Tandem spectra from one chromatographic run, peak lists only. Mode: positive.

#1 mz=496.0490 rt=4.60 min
197.072 20
209.070 67
211.086 100
291.074 17
319.079 16
326.066 16
332.112 19
344.077 17
359.065 19
359.103 75
360.104 33
361.083 68
362.083 25
494.067 18

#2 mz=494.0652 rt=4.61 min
200.037 8
209.071 26
210.075 9
211.087 56
212.088 18
298.070 10
317.092 8
327.077 9
331.104 35
335.083 10
359.101 100
360.104 26
361.083 9
494.066 20

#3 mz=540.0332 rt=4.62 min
98.071 14
220.134 10
223.758 10
242.088 10
247.074 11
251.122 10
254.101 10
405.070 100
406.074 22
407.132 11
421.291 13
423.083 11
439.856 11
540.038 16

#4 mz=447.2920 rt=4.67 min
136.932 9
137.022 15
137.130 11
140.076 10
143.094 10
174.968 11
195.150 12
221.034 10
226.102 10
229.059 10
251.046 11
311.027 9
327.111 11
447.293 100

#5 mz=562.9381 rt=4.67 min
137.025 29
238.010 8
271.989 43
273.983 30
293.968 100
294.972 12
295.966 27
322.058 28
323.062 18
329.949 10
347.954 8
445.962 10
463.966 9
481.970 8

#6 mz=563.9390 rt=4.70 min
137.022 35
271.987 37
272.990 12
273.985 27
293.969 41
294.971 9
295.966 19
309.936 10
322.059 100
323.062 31
334.992 12
345.955 9
363.969 13
481.971 11

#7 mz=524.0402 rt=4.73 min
233.071 16
245.072 16
273.063 21
274.069 13
293.094 36
301.058 21
319.070 24
329.059 22
361.081 43
362.084 14
389.077 100
390.076 19
407.087 20
524.035 16

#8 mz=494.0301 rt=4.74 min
86.098 15
115.034 12
211.087 17
222.820 11
225.105 11
272.996 12
333.096 22
357.085 29
358.093 24
359.067 100
360.068 28
361.072 34
377.074 22
378.078 15

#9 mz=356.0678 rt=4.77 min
123.115 15
134.978 15
145.070 16
179.060 52
197.068 17
207.055 100
207.099 16
208.056 30
225.062 18
237.032 41
253.047 50
255.048 22
286.020 16
317.051 16

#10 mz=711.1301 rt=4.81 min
207.055 38
225.065 100
226.067 15
238.040 13
255.044 18
263.018 16
273.054 18
281.023 12
282.029 13
317.046 35
461.091 14
479.104 13
487.072 12
543.017 12

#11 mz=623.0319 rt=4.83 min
125.994 18
225.067 16
311.941 17
331.960 29
393.981 17
398.939 24
413.981 15
415.974 15
475.990 25
477.988 65
540.005 100
558.014 25
620.461 16
623.030 85

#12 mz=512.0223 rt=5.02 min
177.012 8
182.975 8
197.070 57
210.082 10
211.087 19
212.088 9
213.170 8
241.043 100
242.049 31
243.052 12
282.049 8
353.673 8
377.055 11
378.063 11

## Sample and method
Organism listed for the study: Homo sapiens
Instrument: maXis
Preparation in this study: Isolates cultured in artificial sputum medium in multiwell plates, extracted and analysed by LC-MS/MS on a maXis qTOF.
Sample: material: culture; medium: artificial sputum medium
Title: CF Strains ASM Media
